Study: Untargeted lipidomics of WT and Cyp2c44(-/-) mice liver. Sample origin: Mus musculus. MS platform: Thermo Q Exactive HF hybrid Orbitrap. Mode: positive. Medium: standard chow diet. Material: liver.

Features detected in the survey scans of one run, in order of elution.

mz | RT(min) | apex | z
355.173 | 7.09 | 9.1e5 | -
631.419 | 7.09 | 8.9e5 | -
771.501 | 7.09 | 8.8e5 | -
822.565 | 7.11 | 9.5e6 | 1
826.559 | 7.11 | 8.0e6 | 1
445.271 | 7.11 | 6.8e6 | 1
480.314 | 7.11 | 5.5e6 | -
818.588 | 7.11 | 5.5e6 | -
474.378 | 7.11 | 4.1e6 | 1
824.543 | 7.11 | 3.7e6 | 1
583.415 | 7.11 | 3.6e6 | -
866.590 | 7.11 | 3.5e6 | -
381.298 | 7.11 | 3.3e6 | -
472.363 | 7.11 | 3.2e6 | 1
605.397 | 7.11 | 2.9e6 | -
786.530 | 7.11 | 2.2e6 | 1
848.580 | 7.11 | 2.1e6 | 1
413.266 | 7.11 | 2.0e6 | -
828.576 | 7.11 | 1.9e6 | 1
818.552 | 7.11 | 1.3e6 | -
574.454 | 7.11 | 1.2e6 | -
521.456 | 7.11 | 1.1e6 | -
407.315 | 7.12 | 3.2e6 | 1
640.515 | 7.12 | 2.7e6 | 1
400.342 | 7.12 | 1.9e6 | -
682.407 | 7.12 | 1.7e6 | -
670.453 | 7.12 | 1.1e6 | -
672.469 | 7.12 | 1.1e6 | -
486.379 | 7.12 | 1.1e6 | -
619.458 | 7.12 | 1.1e6 | -
640.552 | 7.12 | 1.0e6 | -
283.206 | 7.13 | 6.2e6 | 1
770.535 | 7.13 | 6.1e6 | 1
462.379 | 7.13 | 4.7e6 | 1
622.505 | 7.13 | 4.0e6 | -
539.446 | 7.13 | 3.5e6 | -
766.503 | 7.13 | 2.4e6 | 1
392.228 | 7.13 | 2.3e6 | -
336.202 | 7.13 | 2.3e6 | -
290.160 | 7.13 | 2.1e6 | -
427.341 | 7.13 | 1.9e6 | -
348.202 | 7.13 | 1.9e6 | -
456.440 | 7.13 | 1.6e6 | -
614.536 | 7.13 | 1.3e6 | -
408.222 | 7.13 | 1.1e6 | -
279.159 | 7.13 | 1.1e6 | -
460.363 | 7.13 | 1.0e6 | -
450.270 | 7.13 | 9.9e5 | -
317.211 | 7.13 | 9.6e5 | -
406.243 | 7.13 | 9.1e5 | -
390.212 | 7.13 | 8.8e5 | -
670.562 | 7.13 | 8.8e5 | -
450.357 | 7.15 | 3.8e6 | -
596.525 | 7.15 | 2.2e6 | 1
439.342 | 7.15 | 1.5e6 | -
636.556 | 7.15 | 8.9e5 | -
738.473 | 7.16 | 2.2e6 | -
722.476 | 7.16 | 1.8e6 | 1
828.504 | 7.16 | 1.2e6 | -
968.570 | 7.16 | 8.9e5 | -
812.508 | 7.18 | 6.7e6 | 1
816.539 | 7.18 | 3.2e6 | 1
794.535 | 7.18 | 3.2e6 | 1
371.315 | 7.19 | 3.8e6 | -
810.493 | 7.19 | 3.4e6 | 1
596.452 | 7.19 | 2.5e6 | 1
388.342 | 7.19 | 2.3e6 | -
580.458 | 7.19 | 1.7e6 | -
868.533 | 7.19 | 1.3e6 | -
686.485 | 7.19 | 1.2e6 | -
412.342 | 7.19 | 1.2e6 | -
385.347 | 7.19 | 1.1e6 | -
368.425 | 7.21 | 5.6e6 | 1
802.560 | 7.21 | 4.7e6 | 1
608.489 | 7.21 | 2.8e6 | 1
952.577 | 7.21 | 2.5e6 | 1
702.215 | 7.21 | 2.3e6 | 1
781.578 | 7.21 | 2.3e6 | 1
526.482 | 7.21 | 2.3e6 | 1
670.490 | 7.21 | 1.9e6 | 1
561.451 | 7.21 | 1.1e6 | -
540.498 | 7.22 | 8.0e6 | 1
381.298 | 7.22 | 5.5e6 | -
376.342 | 7.22 | 4.4e6 | -
942.644 | 7.22 | 4.1e6 | 1
498.288 | 7.22 | 4.0e6 | 1
666.532 | 7.22 | 4.0e6 | 1
480.278 | 7.22 | 3.6e6 | 1
738.536 | 7.22 | 3.5e6 | 1
359.316 | 7.22 | 2.9e6 | -
838.524 | 7.22 | 2.1e6 | -
570.510 | 7.22 | 1.7e6 | 1
515.315 | 7.22 | 1.6e6 | -
840.539 | 7.22 | 1.5e6 | -
523.471 | 7.22 | 1.4e6 | 1
950.561 | 7.22 | 1.2e6 | -
784.513 | 7.22 | 1.0e6 | -
563.468 | 7.22 | 1.0e6 | -
545.454 | 7.22 | 9.8e5 | -
580.495 | 7.22 | 9.7e5 | -
